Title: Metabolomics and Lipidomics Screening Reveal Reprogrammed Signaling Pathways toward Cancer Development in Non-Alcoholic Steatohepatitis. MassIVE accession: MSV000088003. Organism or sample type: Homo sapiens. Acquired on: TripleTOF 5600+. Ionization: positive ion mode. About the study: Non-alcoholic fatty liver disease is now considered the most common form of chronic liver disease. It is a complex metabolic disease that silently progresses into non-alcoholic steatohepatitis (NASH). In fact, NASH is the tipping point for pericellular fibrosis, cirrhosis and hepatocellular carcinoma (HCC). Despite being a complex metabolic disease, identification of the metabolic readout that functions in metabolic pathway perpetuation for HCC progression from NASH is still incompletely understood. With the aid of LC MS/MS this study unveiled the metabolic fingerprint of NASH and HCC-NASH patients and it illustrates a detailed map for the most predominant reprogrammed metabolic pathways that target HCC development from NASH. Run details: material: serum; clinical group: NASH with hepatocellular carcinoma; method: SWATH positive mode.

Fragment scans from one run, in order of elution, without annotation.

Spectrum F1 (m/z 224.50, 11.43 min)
# m/z (Th)	Abundance
55.0538	0.247
69.0701	0.257
77.0379	0.222
91.0556	0.265
145.1011	0.277
149.0215	1.000
165.0568	0.266
177.1242	0.281
205.1593	0.623
220.1818	0.218

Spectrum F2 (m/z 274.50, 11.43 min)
# m/z (Th)	Abundance
149.0236	1.000
179.9851	0.545
207.0717	0.329
241.0541	0.426
242.0399	0.506
243.0471	0.300
244.0424	0.204
269.0501	0.545
270.0560	0.300
271.0488	0.212

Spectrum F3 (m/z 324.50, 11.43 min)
# m/z (Th)	Abundance
112.8957	0.244
287.0542	0.217
295.2156	0.214
299.1408	0.290
309.0401	1.000
310.0464	0.226
311.0440	0.376
312.2144	0.290
313.2328	0.201
317.1192	0.374

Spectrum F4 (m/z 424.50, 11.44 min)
# m/z (Th)	Abundance
295.1076	0.133
341.0170	0.125
393.2313	0.171
401.1937	0.122
405.2256	1.000
406.2277	0.183
407.2262	0.126
409.2140	0.185
414.2988	0.172
419.2107	0.152

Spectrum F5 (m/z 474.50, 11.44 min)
# m/z (Th)	Abundance
341.0191	0.799
342.0190	0.242
369.1261	0.264
429.0846	0.627
430.0893	0.285
445.1204	1.000
446.1200	0.264
447.1184	0.304
453.1953	0.245
462.2636	0.384

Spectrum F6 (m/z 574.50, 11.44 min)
# m/z (Th)	Abundance
287.0598	1.000
288.0653	0.228
289.0585	0.324
309.0401	0.188
554.2588	0.479
555.2548	0.096
556.2474	0.147
561.4866	0.102
565.2352	0.145
569.2944	0.130

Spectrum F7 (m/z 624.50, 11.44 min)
# m/z (Th)	Abundance
325.0171	1.000
327.0128	0.505
355.0714	0.835
607.3453	0.458
608.3622	0.294
610.1899	0.945
611.1862	0.612
611.3307	0.311
612.1883	0.609
617.4614	0.339

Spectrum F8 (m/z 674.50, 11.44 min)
# m/z (Th)	Abundance
341.0243	0.428
343.2108	0.608
429.0924	0.402
652.3494	0.314
653.3089	0.410
657.2410	0.411
659.3491	0.516
665.3165	0.402
667.3400	1.000
668.3380	0.376

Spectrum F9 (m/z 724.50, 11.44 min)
# m/z (Th)	Abundance
325.0161	0.756
707.2889	0.833
708.3925	1.000
709.3040	0.892
709.3610	0.779
712.3480	0.725
713.4294	0.755
714.3264	0.723
719.2626	0.761
720.4250	0.898

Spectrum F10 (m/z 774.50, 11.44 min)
# m/z (Th)	Abundance
751.3342	1.000
752.3304	0.653
755.4176	0.599
757.3611	0.542
758.2247	0.969
759.2282	0.600
760.2389	0.892
769.4082	0.700
770.4264	0.680
772.3747	0.643

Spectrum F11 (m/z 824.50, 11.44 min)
# m/z (Th)	Abundance
187.1461	0.191
215.1398	0.220
328.2221	0.243
329.2292	0.064
343.2115	1.000
344.2143	0.231
427.2913	0.190
574.3596	0.063
703.3985	0.126
802.4680	0.104

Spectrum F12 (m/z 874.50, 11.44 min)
# m/z (Th)	Abundance
343.2141	1.000
851.4194	0.916
854.2208	0.865
854.4094	0.683
859.3974	0.786
859.9070	0.732
862.0172	0.733
865.4126	0.688
867.3942	0.691
868.5141	0.715

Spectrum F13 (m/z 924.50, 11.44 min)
# m/z (Th)	Abundance
901.4780	0.554
902.0275	0.820
902.3474	0.492
905.4990	0.966
906.4788	0.700
919.5391	0.621
920.3693	0.561
921.5015	0.725
922.0122	0.543
922.4859	1.000

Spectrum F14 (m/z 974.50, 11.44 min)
# m/z (Th)	Abundance
957.3701	1.000
957.8294	0.563
958.5578	0.660
959.4736	0.922
960.4407	0.558
962.9483	0.563
964.2122	0.829
965.1056	0.922
965.5872	0.512
972.1937	0.563

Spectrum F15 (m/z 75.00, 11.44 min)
# m/z (Th)	Abundance
53.0019	0.144
53.0366	0.132
54.0012	0.049
58.0635	0.064
59.0483	1.000
60.0484	0.058
60.0805	0.077
61.0341	0.186
69.0444	0.260
72.0426	0.070

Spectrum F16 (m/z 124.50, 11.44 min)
# m/z (Th)	Abundance
58.0663	0.630
59.0502	0.444
65.0392	0.420
73.0663	0.311
93.0573	0.208
114.0922	0.215
118.0877	1.000
119.0868	0.219
121.0295	0.271
122.0996	0.204

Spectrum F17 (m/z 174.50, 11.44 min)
# m/z (Th)	Abundance
55.0540	0.344
73.0644	0.418
105.0672	0.383
123.0831	0.413
130.0650	0.771
135.0476	0.362
135.1028	0.476
149.0246	1.000
163.0408	0.546
171.1510	0.441

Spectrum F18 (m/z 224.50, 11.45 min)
# m/z (Th)	Abundance
133.0998	0.233
145.1017	0.238
149.0222	0.931
155.0707	0.240
159.0654	0.288
160.0904	0.191
205.1592	1.000
207.1763	0.258
209.1122	0.240
220.1814	0.333

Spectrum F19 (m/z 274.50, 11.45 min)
# m/z (Th)	Abundance
149.0239	1.000
179.9854	0.641
207.0704	0.372
241.0530	0.527
242.0409	0.615
243.0476	0.492
244.0394	0.272
269.0499	0.767
270.0537	0.383
271.0496	0.311

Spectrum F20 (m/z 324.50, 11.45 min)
# m/z (Th)	Abundance
112.8953	0.405
133.0836	0.368
201.0526	0.413
227.1270	0.346
229.1439	0.466
240.1038	0.346
287.0629	0.551
301.1421	0.448
309.0440	1.000
311.0399	0.336

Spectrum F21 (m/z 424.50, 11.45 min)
# m/z (Th)	Abundance
149.0245	0.149
185.1162	0.157
221.0801	0.161
385.1539	0.134
405.2216	1.000
406.2266	0.233
408.2455	0.129
411.1749	0.148
414.3003	0.161
420.2029	0.167

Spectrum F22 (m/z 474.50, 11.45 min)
# m/z (Th)	Abundance
147.0656	0.253
314.1803	0.262
337.2504	0.294
341.0178	0.536
429.0884	0.455
445.1196	0.692
447.1187	0.289
462.2633	1.000
463.2731	0.274
464.2630	0.320

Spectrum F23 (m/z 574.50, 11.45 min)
# m/z (Th)	Abundance
287.0619	1.000
288.0688	0.202
289.0572	0.299
309.0415	0.324
553.2393	0.115
554.2595	0.310
555.2650	0.186
557.2794	0.136
565.2615	0.192
567.2484	0.166

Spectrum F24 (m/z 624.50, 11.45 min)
# m/z (Th)	Abundance
325.0139	1.000
327.0124	0.514
355.0728	0.605
356.0719	0.328
605.3322	0.727
607.3510	0.339
608.3699	0.378
610.1842	0.946
611.1846	0.859
612.1965	0.499

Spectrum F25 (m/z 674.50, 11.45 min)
# m/z (Th)	Abundance
215.1298	0.364
343.2056	0.426
429.0883	0.644
464.2866	0.329
655.3176	0.402
657.3434	0.473
659.3085	0.599
667.3371	1.000
668.3514	0.419
669.3873	0.546

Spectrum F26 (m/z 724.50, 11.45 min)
# m/z (Th)	Abundance
592.1935	0.386
701.3867	0.669
702.3775	0.438
705.4155	0.497
707.3178	0.401
711.3560	1.000
713.3731	0.829
717.3503	0.638
718.2840	0.576
720.4576	0.522

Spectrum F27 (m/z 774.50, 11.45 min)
# m/z (Th)	Abundance
751.3627	0.895
753.3887	0.498
756.3941	0.714
757.3761	0.580
758.2221	0.638
759.2311	1.000
760.2155	0.861
762.2468	0.877
765.2869	0.523
765.4183	0.662

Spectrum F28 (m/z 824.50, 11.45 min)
# m/z (Th)	Abundance
187.1436	0.149
215.1396	0.217
328.2248	0.257
329.2247	0.071
343.2104	1.000
344.2134	0.253
427.2962	0.191
802.4702	0.095
814.3951	0.068
818.4590	0.081

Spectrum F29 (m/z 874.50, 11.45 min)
# m/z (Th)	Abundance
343.2123	0.867
734.3746	0.706
851.2424	0.912
854.5937	1.000
855.4642	0.625
859.4404	0.735
862.2275	0.634
864.4611	0.738
870.9579	0.661
872.4088	0.660

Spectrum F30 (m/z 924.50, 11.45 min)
# m/z (Th)	Abundance
867.2396	0.574
901.8592	0.605
902.5330	0.649
904.7757	0.586
904.9606	0.823
905.3682	0.691
918.2879	0.650
918.4698	1.000
922.0115	0.739
922.3408	0.792

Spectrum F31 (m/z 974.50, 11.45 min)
# m/z (Th)	Abundance
946.4977	0.827
948.9710	0.897
951.2106	0.929
951.4535	0.799
959.8787	0.862
962.5478	0.904
963.4362	0.938
965.5743	0.837
966.4986	1.000
972.5892	0.870

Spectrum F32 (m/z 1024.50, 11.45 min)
# m/z (Th)	Abundance
215.1393	0.119
328.2256	0.220
343.2106	1.000
344.2122	0.258
427.2914	0.178
703.4012	0.186
802.4623	0.215
803.4840	0.083
930.5392	0.111
1002.5891	0.090

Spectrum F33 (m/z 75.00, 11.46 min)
# m/z (Th)	Abundance
53.0036	0.165
55.0545	0.046
58.0660	0.067
59.0499	1.000
60.0492	0.050
60.0810	0.079
61.0373	0.171
69.0451	0.273
70.0659	0.150

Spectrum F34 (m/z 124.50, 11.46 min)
# m/z (Th)	Abundance
58.0648	0.582
59.0490	0.458
65.0384	0.299
73.0658	0.382
93.0595	0.216
114.0918	0.296
118.0854	1.000
119.0835	0.236
121.0280	0.221
122.0946	0.264

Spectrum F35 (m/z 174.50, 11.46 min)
# m/z (Th)	Abundance
130.0656	1.000
135.0454	0.546
135.1048	0.398
149.0245	0.750
156.0808	0.298
159.0827	0.343
161.0915	0.303
162.1131	0.325
163.0398	0.350
172.0813	0.269

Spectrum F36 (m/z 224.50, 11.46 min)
# m/z (Th)	Abundance
129.0694	0.293
145.1011	0.278
149.0226	0.782
159.0649	0.281
165.0539	0.236
191.1050	0.273
205.1575	1.000
207.1708	0.238
217.1096	0.229
220.1835	0.376

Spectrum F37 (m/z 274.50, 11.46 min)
# m/z (Th)	Abundance
149.0220	1.000
179.9842	0.604
207.0708	0.336
241.0522	0.481
242.0393	0.556
243.0454	0.365
244.0357	0.241
269.0468	0.698
270.0534	0.365
271.0455	0.271

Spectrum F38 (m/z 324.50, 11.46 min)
# m/z (Th)	Abundance
112.8957	0.238
201.0549	0.260
213.1094	0.267
287.0622	0.319
301.1453	0.267
303.2381	0.258
309.0430	1.000
311.0416	0.262
312.2187	0.315
316.1617	0.255

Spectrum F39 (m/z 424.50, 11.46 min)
# m/z (Th)	Abundance
207.0330	0.150
221.0858	0.168
405.2210	1.000
406.2280	0.266
407.2278	0.210
409.1780	0.180
411.2893	0.198
412.2352	0.168
414.2973	0.356
419.2128	0.200

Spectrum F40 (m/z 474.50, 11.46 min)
# m/z (Th)	Abundance
221.0845	0.284
341.0197	0.804
343.0166	0.230
369.1267	0.360
429.0886	0.521
431.0950	0.238
445.1227	1.000
446.1217	0.416
462.2679	0.669
463.2684	0.232

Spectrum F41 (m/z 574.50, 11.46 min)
# m/z (Th)	Abundance
287.0609	1.000
288.0651	0.154
289.0575	0.442
309.0399	0.243
551.2269	0.122
554.2521	0.457
555.2635	0.304
565.2595	0.176
566.2417	0.127
569.2825	0.218

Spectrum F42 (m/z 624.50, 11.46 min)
# m/z (Th)	Abundance
325.0112	0.629
327.0092	0.271
355.0689	0.518
357.1777	0.318
605.3292	1.000
606.3358	0.259
610.1793	0.866
611.1849	0.571
612.1757	0.274
613.4215	0.264

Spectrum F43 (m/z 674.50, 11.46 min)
# m/z (Th)	Abundance
215.1318	0.239
341.0191	0.348
343.2058	0.353
429.0830	0.377
651.3199	0.293
653.3041	0.374
657.3503	0.236
662.3416	0.261
667.3208	1.000
669.3166	0.247

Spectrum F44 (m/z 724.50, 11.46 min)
# m/z (Th)	Abundance
698.7792	0.563
699.2922	0.368
704.9146	0.411
708.3609	0.367
711.3514	1.000
713.3354	0.558
714.4047	0.415
717.4070	0.400
719.3681	0.402
721.2762	0.388

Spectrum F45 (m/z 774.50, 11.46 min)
# m/z (Th)	Abundance
751.3528	1.000
753.3604	0.681
756.4125	0.381
758.2313	0.780
759.2282	0.669
760.2068	0.431
764.4383	0.462
768.4296	0.447
769.3591	0.688
771.4020	0.368

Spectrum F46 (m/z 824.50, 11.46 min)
# m/z (Th)	Abundance
187.1437	0.203
215.1373	0.226
272.1675	0.075
328.2245	0.244
343.2098	1.000
344.2114	0.270
427.2940	0.174
574.3607	0.080
703.4116	0.075
802.4707	0.086

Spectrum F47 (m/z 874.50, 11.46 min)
# m/z (Th)	Abundance
343.2026	1.000
851.4285	0.706
851.6249	0.653
854.0311	0.838
854.2158	0.866
854.6053	0.657
858.4501	0.730
859.3990	0.732
860.3021	0.604
865.7374	0.734

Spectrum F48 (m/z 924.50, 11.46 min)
# m/z (Th)	Abundance
892.5290	0.907
904.4138	0.848
905.1714	0.908
905.3614	0.853
905.4746	0.915
905.7560	0.851
906.9362	1.000
911.2576	0.909
912.5085	0.789
917.4533	0.919

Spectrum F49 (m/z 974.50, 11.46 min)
# m/z (Th)	Abundance
951.5164	0.867
951.9686	0.656
952.3638	0.626
952.6022	0.630
953.4559	1.000
954.5182	0.679
967.5818	0.737
971.4166	0.770
972.1460	0.637
972.5861	0.745

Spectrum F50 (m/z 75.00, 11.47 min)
# m/z (Th)	Abundance
52.9993	0.166
53.0365	0.078
59.0477	1.000
60.0509	0.067
60.0786	0.044
61.0262	0.055
61.0381	0.172
65.0359	0.069
69.0415	0.225
70.0625	0.095

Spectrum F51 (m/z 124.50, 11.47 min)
# m/z (Th)	Abundance
58.0656	0.734
59.0495	0.377
65.0394	0.276
73.0653	0.301
77.0397	0.171
91.0532	0.223
107.0765	0.188
108.0803	0.165
118.0872	1.000
121.0277	0.220

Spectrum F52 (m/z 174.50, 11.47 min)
# m/z (Th)	Abundance
67.0516	0.411
91.0538	0.391
107.0844	0.508
117.0650	0.397
120.0790	0.403
130.0623	0.934
135.0430	0.393
149.0216	1.000
163.0384	0.524
172.0843	0.507

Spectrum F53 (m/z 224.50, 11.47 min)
# m/z (Th)	Abundance
129.0727	0.218
141.0059	0.232
149.0231	1.000
159.0657	0.327
163.1503	0.229
165.0563	0.238
177.1277	0.220
205.1583	0.772
209.1192	0.268
220.1805	0.300

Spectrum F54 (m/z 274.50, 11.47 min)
# m/z (Th)	Abundance
149.0221	1.000
179.9838	0.461
207.0687	0.274
230.0381	0.171
241.0522	0.377
242.0381	0.330
243.0470	0.326
269.0456	0.545
270.0525	0.300
271.0462	0.268

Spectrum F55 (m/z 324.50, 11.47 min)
# m/z (Th)	Abundance
85.0276	0.377
112.8947	0.331
201.0529	0.322
287.0623	0.309
301.1349	0.427
302.2284	0.808
309.0407	1.000
311.0394	0.296
312.2213	0.322
317.1138	0.378

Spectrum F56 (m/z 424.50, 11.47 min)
# m/z (Th)	Abundance
221.0842	0.156
295.0997	0.192
405.2242	1.000
406.2306	0.272
407.2287	0.145
409.1762	0.206
414.3006	0.410
415.3004	0.151
419.2008	0.152
422.2245	0.171

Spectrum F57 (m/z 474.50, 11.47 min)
# m/z (Th)	Abundance
295.1053	0.327
337.2505	0.355
341.0197	0.791
369.1199	0.291
429.0887	0.633
445.1194	0.923
446.1237	0.410
462.2672	1.000
463.2636	0.434
471.1301	0.292

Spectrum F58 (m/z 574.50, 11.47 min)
# m/z (Th)	Abundance
287.0571	1.000
288.0601	0.193
289.0584	0.280
309.0387	0.293
551.2130	0.153
554.2523	0.491
555.2585	0.274
556.2582	0.153
559.4719	0.169
565.2498	0.199

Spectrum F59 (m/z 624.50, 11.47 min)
# m/z (Th)	Abundance
325.0124	0.458
327.0091	0.262
355.0703	0.499
357.1782	0.545
605.3291	1.000
606.3256	0.485
607.3396	0.473
610.1810	0.590
611.1786	0.463
612.1819	0.350

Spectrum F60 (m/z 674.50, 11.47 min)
# m/z (Th)	Abundance
215.1316	0.340
343.2066	0.385
429.0848	0.455
652.3912	0.271
653.3296	0.281
657.2326	0.319
663.2893	0.297
665.2407	0.312
667.3254	1.000
668.3412	0.298

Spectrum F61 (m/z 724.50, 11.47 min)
# m/z (Th)	Abundance
698.7920	0.220
701.3781	0.372
705.3133	0.279
709.2791	0.193
711.3561	1.000
712.3613	0.290
713.3275	0.363
715.3736	0.254
717.3574	0.195
722.2745	0.201

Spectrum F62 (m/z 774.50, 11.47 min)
# m/z (Th)	Abundance
751.3615	0.638
752.3287	0.318
755.3585	0.345
758.2226	1.000
758.4004	0.308
759.2199	0.563
760.3425	0.331
762.2236	0.320
763.3092	0.386
768.4005	0.322

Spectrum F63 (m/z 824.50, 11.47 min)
# m/z (Th)	Abundance
187.1465	0.160
215.1396	0.185
328.2266	0.240
343.2123	1.000
344.2132	0.229
427.2930	0.188
632.3041	0.073
703.4041	0.077
802.3948	0.069
802.4758	0.089

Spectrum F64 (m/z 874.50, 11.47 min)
# m/z (Th)	Abundance
851.4301	0.607
851.6383	0.573
852.1146	0.506
852.4532	0.455
854.0162	0.456
854.6252	0.472
854.8214	0.439
855.4322	0.624
858.6349	1.000
871.5398	0.528

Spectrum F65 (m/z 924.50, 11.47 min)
# m/z (Th)	Abundance
903.4522	0.601
906.2559	0.576
911.3874	0.659
912.5418	0.792
913.3880	0.555
915.5723	0.869
916.4633	0.581
918.5276	0.791
920.3383	0.555
922.0297	1.000

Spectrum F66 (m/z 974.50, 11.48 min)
# m/z (Th)	Abundance
953.3725	0.990
957.4267	0.604
957.8125	0.520
964.4175	0.696
965.5522	0.652
966.4362	0.691
968.7858	0.543
971.8258	0.652
971.9664	0.780
974.5056	1.000

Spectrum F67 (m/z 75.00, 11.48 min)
# m/z (Th)	Abundance
53.0024	0.179
53.0398	0.094
57.0371	0.046
59.0497	1.000
60.0440	0.043
60.0822	0.076
61.0314	0.154
69.0440	0.147
70.0664	0.074
72.0827	0.052

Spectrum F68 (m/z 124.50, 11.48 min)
# m/z (Th)	Abundance
58.0651	0.505
59.0494	0.416
65.0385	0.336
69.0699	0.163
72.0816	0.249
73.0653	0.589
77.0385	0.131
118.0858	1.000
121.0283	0.201
122.0969	0.224

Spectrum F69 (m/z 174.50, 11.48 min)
# m/z (Th)	Abundance
73.0630	0.314
93.0676	0.365
105.0706	0.288
109.0984	0.425
130.0647	0.607
135.0430	0.269
149.0242	1.000
149.1265	0.264
162.1108	0.437
163.0393	0.520

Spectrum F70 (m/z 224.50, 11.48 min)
# m/z (Th)	Abundance
69.0688	0.168
93.0702	0.184
121.0303	0.167
141.0011	0.172
145.1023	0.214
149.0242	0.726
159.0667	0.334
199.1725	0.154
205.1591	1.000
220.1824	0.211

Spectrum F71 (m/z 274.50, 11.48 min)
# m/z (Th)	Abundance
149.0228	1.000
179.9844	0.477
207.0683	0.270
230.0361	0.173
241.0515	0.367
242.0374	0.412
243.0459	0.290
269.0470	0.517
270.0513	0.304
271.0456	0.238

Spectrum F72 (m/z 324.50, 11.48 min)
# m/z (Th)	Abundance
85.0285	0.318
112.8944	0.261
275.1019	0.218
285.1208	0.203
287.0569	0.284
299.1305	0.276
301.1369	0.222
302.2325	1.000
309.0380	0.715
313.1401	0.207

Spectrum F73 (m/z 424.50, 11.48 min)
# m/z (Th)	Abundance
149.0226	0.175
295.1032	0.207
315.0830	0.192
400.3212	0.183
405.2212	1.000
406.2292	0.238
412.2813	0.280
414.3004	0.455
415.1638	0.193
415.2996	0.203

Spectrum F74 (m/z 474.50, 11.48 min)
# m/z (Th)	Abundance
341.0161	0.886
342.0200	0.289
369.1259	0.339
429.0915	0.653
445.1208	1.000
446.1234	0.485
454.2859	0.336
462.2658	0.739
463.2726	0.323
471.1312	0.286

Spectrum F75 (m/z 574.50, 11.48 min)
# m/z (Th)	Abundance
287.0575	1.000
288.0609	0.202
289.0551	0.266
309.0394	0.234
554.2529	0.374
555.2603	0.320
559.2614	0.142
565.2483	0.149
569.3021	0.156
572.3439	0.123

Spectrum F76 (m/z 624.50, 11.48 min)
# m/z (Th)	Abundance
325.0140	0.311
355.0710	0.280
357.1811	0.496
603.3228	0.202
605.3323	1.000
606.3328	0.511
607.3370	0.292
610.1810	0.533
611.1753	0.452
612.1761	0.298

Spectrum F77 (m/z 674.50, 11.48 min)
# m/z (Th)	Abundance
215.1343	0.457
341.0248	0.456
651.3331	0.507
653.3132	0.869
656.1995	0.507
657.3536	0.512
663.3040	0.559
665.3252	0.621
667.3368	1.000
669.3214	0.607

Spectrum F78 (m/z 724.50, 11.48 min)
# m/z (Th)	Abundance
593.2287	0.172
701.3539	0.234
702.2742	0.193
707.3163	0.170
711.3512	1.000
712.2081	0.184
712.3472	0.570
713.3407	0.290
713.4196	0.189
721.2978	0.248

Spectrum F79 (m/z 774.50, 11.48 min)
# m/z (Th)	Abundance
750.4146	0.659
755.3377	0.755
758.2181	1.000
758.4139	0.640
759.2187	0.855
759.4398	0.735
766.4089	0.644
768.3557	0.646
769.3507	0.810
772.3910	0.866

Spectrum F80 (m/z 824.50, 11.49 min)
# m/z (Th)	Abundance
187.1422	0.143
215.1363	0.246
328.2223	0.226
343.2089	1.000
344.2121	0.245
427.2938	0.185
703.4018	0.107
802.4545	0.187
818.4786	0.144
819.4786	0.097

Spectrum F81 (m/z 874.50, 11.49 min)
# m/z (Th)	Abundance
851.8477	0.856
852.0330	0.907
854.2249	0.917
854.6212	1.000
854.8370	0.914
857.4590	0.828
861.4763	0.835
865.4254	0.918
869.0107	0.833
871.4072	0.980

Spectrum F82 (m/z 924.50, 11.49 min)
# m/z (Th)	Abundance
901.1114	0.590
902.1498	0.566
902.5901	1.000
903.4896	0.591
904.7318	0.510
908.2576	0.528
912.4514	0.552
917.5873	0.530
919.5269	0.861
921.5650	0.576

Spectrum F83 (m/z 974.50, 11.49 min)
# m/z (Th)	Abundance
954.3743	0.716
955.5724	1.000
956.4396	0.949
957.1036	0.790
957.5035	0.847
961.7767	0.743
963.0891	0.875
965.5394	0.793
970.4529	0.638
971.5128	0.774

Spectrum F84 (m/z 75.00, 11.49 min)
# m/z (Th)	Abundance
51.0202	0.086
53.0007	0.171
53.0380	0.044
55.0542	0.050
59.0480	1.000
60.0481	0.170
60.0796	0.082
61.0368	0.135
69.0462	0.175
72.0391	0.076

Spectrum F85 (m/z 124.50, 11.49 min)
# m/z (Th)	Abundance
58.0647	0.640
59.0486	0.486
59.0729	0.178
65.0374	0.349
72.0822	0.212
73.0633	0.331
108.0823	0.185
114.0895	0.178
118.0850	1.000
121.0279	0.368

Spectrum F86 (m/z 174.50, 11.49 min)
# m/z (Th)	Abundance
73.0651	0.583
93.0690	0.474
130.0654	0.552
135.0433	0.682
141.9578	0.589
149.0242	1.000
156.0871	0.485
162.1113	0.668
170.0926	0.643
172.0844	0.437

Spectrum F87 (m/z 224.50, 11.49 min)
# m/z (Th)	Abundance
55.0553	0.393
67.0550	0.338
69.0706	0.355
91.0553	0.460
93.0679	0.352
129.0714	0.316
145.1017	0.551
149.0252	1.000
159.0653	0.330
205.1597	0.862

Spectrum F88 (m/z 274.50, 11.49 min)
# m/z (Th)	Abundance
149.0226	1.000
179.9841	0.342
205.0824	0.135
207.0687	0.235
241.0517	0.324
242.0378	0.335
243.0472	0.245
269.0470	0.408
270.0532	0.190
271.0495	0.144

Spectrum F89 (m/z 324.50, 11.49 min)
# m/z (Th)	Abundance
85.0272	0.270
243.1588	0.226
275.1038	0.228
287.0614	0.153
293.2010	0.151
302.2314	1.000
303.2345	0.175
307.1257	0.215
309.0340	0.584
312.2202	0.239

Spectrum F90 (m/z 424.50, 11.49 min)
# m/z (Th)	Abundance
185.1184	0.166
341.0125	0.137
401.2288	0.183
405.2249	1.000
406.2307	0.207
411.2135	0.137
412.1955	0.168
414.2980	0.484
415.1701	0.244
419.1950	0.160

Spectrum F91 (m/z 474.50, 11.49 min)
# m/z (Th)	Abundance
221.0832	0.443
341.0168	0.841
342.0186	0.353
369.1223	0.407
429.0901	0.793
445.1198	1.000
446.1191	0.580
455.1859	0.326
462.2754	0.342
471.1406	0.273

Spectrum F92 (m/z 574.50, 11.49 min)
# m/z (Th)	Abundance
287.0588	1.000
288.0579	0.185
289.0537	0.281
309.0399	0.207
552.2194	0.144
553.2402	0.162
554.2594	0.436
555.2581	0.331
561.2686	0.172
565.2528	0.176

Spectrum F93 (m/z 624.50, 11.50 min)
# m/z (Th)	Abundance
325.0130	0.357
355.0710	0.340
357.1834	0.468
603.3287	0.183
605.3377	1.000
606.3381	0.503
607.3438	0.206
610.1890	0.659
611.1798	0.347
612.1844	0.272

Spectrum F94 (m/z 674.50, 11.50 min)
# m/z (Th)	Abundance
215.1307	0.260
343.2031	0.203
429.0894	0.227
653.3322	0.231
655.3614	0.200
657.2440	0.216
662.4062	0.194
664.3071	0.300
667.3286	1.000
669.2821	0.213

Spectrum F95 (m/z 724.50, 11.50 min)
# m/z (Th)	Abundance
702.3916	0.323
703.1993	0.205
703.2660	0.190
707.3199	0.214
709.3146	0.215
711.3488	1.000
712.3458	0.454
713.3444	0.359
717.3756	0.191
722.2383	0.248

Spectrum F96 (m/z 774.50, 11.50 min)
# m/z (Th)	Abundance
429.1005	0.458
752.3582	0.371
753.3654	0.706
754.4487	0.354
757.3543	0.386
758.2208	0.904
759.2379	0.484
760.2162	1.000
761.2053	0.371
761.2939	0.354

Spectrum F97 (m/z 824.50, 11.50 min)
# m/z (Th)	Abundance
187.1423	0.140
215.1365	0.217
328.2218	0.294
343.2077	1.000
344.2120	0.216
427.2854	0.183
703.3843	0.072
802.4581	0.071
818.4711	0.124
819.4750	0.097

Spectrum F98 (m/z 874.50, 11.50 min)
# m/z (Th)	Abundance
343.2143	0.664
851.0236	0.405
852.4533	1.000
854.4301	0.715
854.6404	0.405
860.4262	0.425
861.3948	0.424
864.5275	0.467
866.4874	0.658
867.4949	0.427

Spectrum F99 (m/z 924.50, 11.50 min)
# m/z (Th)	Abundance
902.1201	0.425
902.4211	0.800
905.4625	1.000
906.2189	0.412
907.5466	0.374
908.0785	0.393
910.9141	0.375
921.3587	0.469
922.1403	0.394
922.4769	0.486

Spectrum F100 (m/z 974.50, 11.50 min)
# m/z (Th)	Abundance
945.3262	0.989
951.2427	0.893
951.7623	0.794
957.5538	0.793
958.9569	0.997
959.2124	0.796
962.6865	0.924
963.4809	0.796
971.6078	0.972
971.9869	1.000

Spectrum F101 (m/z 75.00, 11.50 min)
# m/z (Th)	Abundance
53.0019	0.219
53.0408	0.061
58.0308	0.065
59.0484	1.000
60.0830	0.093
61.0392	0.060
65.0371	0.067
69.0421	0.175
70.0632	0.064
72.0811	0.089

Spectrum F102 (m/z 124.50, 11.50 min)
# m/z (Th)	Abundance
58.0660	0.525
59.0495	0.941
65.0395	0.311
72.0814	0.176
73.0646	0.346
77.0393	0.289
91.0569	0.231
94.0617	0.207
117.0727	0.209
118.0869	1.000

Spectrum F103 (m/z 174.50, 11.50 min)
# m/z (Th)	Abundance
73.0654	0.437
91.0533	0.384
105.0702	0.328
107.0829	0.302
117.0682	0.326
130.0667	0.729
135.1046	0.434
149.0254	1.000
162.1096	0.604
163.0431	0.723

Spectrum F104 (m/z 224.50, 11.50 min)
# m/z (Th)	Abundance
57.0703	0.222
129.0672	0.231
145.1003	0.299
147.1151	0.237
149.0230	1.000
159.0670	0.339
205.1586	0.954
209.1073	0.306
217.1046	0.234
220.1799	0.217

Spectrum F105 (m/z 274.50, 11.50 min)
# m/z (Th)	Abundance
149.0215	1.000
150.0253	0.124
179.9836	0.272
207.0687	0.208
241.0514	0.193
242.0361	0.230
243.0440	0.181
269.0457	0.328
270.0511	0.199
271.0434	0.133

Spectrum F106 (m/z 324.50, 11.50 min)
# m/z (Th)	Abundance
85.0273	0.325
229.0965	0.290
243.1609	0.201
275.1000	0.288
301.1436	0.191
302.2321	1.000
303.2373	0.195
307.1284	0.347
309.0384	0.521
311.0403	0.181

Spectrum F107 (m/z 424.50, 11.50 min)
# m/z (Th)	Abundance
295.0997	0.185
315.0784	0.201
405.2261	1.000
409.1866	0.178
411.2068	0.195
413.1809	0.288
413.2765	0.201
414.3002	0.438
415.3142	0.226
419.2136	0.314

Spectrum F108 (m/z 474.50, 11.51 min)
# m/z (Th)	Abundance
221.0832	0.293
341.0177	0.916
429.0889	0.788
445.1228	0.631
446.1232	0.384
454.2916	0.410
462.2691	1.000
463.2684	0.504
464.2128	0.359
471.1376	0.417

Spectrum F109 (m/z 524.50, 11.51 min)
# m/z (Th)	Abundance
281.0514	0.797
337.2520	0.285
414.3032	0.224
462.2671	1.000
463.2681	0.439
480.2783	0.424
498.2873	0.466
503.1103	0.260
516.2977	0.590
519.1431	0.279

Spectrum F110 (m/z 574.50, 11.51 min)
# m/z (Th)	Abundance
287.0583	1.000
288.0654	0.136
289.0566	0.330
309.0398	0.350
554.2585	0.400
555.2537	0.326
556.2604	0.169
561.2995	0.144
563.3063	0.192
565.3076	0.137

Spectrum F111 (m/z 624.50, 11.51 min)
# m/z (Th)	Abundance
325.0165	0.280
355.0722	0.249
357.1819	0.312
603.3132	0.262
605.3300	1.000
606.3333	0.457
607.3328	0.274
610.1787	0.523
611.1842	0.365
612.1891	0.210

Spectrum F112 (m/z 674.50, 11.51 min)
# m/z (Th)	Abundance
215.1267	0.344
355.0676	0.339
429.0862	0.405
653.3442	0.358
661.2857	0.319
661.3993	0.320
666.3519	0.341
667.3373	1.000
668.3297	0.454
670.3159	0.361

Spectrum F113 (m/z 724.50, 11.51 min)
# m/z (Th)	Abundance
177.1002	0.203
701.3683	0.555
705.3934	0.282
709.3575	0.211
711.3423	1.000
712.3743	0.311
713.3402	0.444
713.4236	0.221
714.4198	0.347
715.3326	0.196

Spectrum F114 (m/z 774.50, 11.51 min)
# m/z (Th)	Abundance
755.3682	0.842
756.3868	0.479
757.3859	0.512
758.2324	0.680
758.3809	0.694
760.2056	0.447
762.9506	0.432
764.4360	0.431
765.3427	0.462
771.4288	1.000

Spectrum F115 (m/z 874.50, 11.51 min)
# m/z (Th)	Abundance
851.6498	0.603
853.3754	0.659
855.4309	0.581
860.3389	0.605
860.5285	0.690
863.5336	0.717
865.3334	0.694
866.4370	1.000
869.4397	0.669
871.5552	0.609

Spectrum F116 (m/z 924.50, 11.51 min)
# m/z (Th)	Abundance
895.5535	0.565
904.3532	0.571
904.9666	0.770
905.3680	0.546
912.4404	0.847
912.7585	0.547
913.5398	0.547
915.4507	0.772
921.9785	1.000
922.3930	0.553

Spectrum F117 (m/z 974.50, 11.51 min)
# m/z (Th)	Abundance
951.3667	0.965
954.1542	0.694
957.3769	1.000
957.5873	0.879
961.5660	0.729
961.8953	0.904
962.5961	0.761
965.5865	0.790
970.1036	0.848
971.4116	0.914

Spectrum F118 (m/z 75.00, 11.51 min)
# m/z (Th)	Abundance
51.0211	0.063
53.0031	0.070
55.0529	0.059
59.0496	1.000
60.0500	0.144
60.0787	0.099
61.0363	0.144
69.0462	0.227
70.0647	0.094
73.0882	0.041
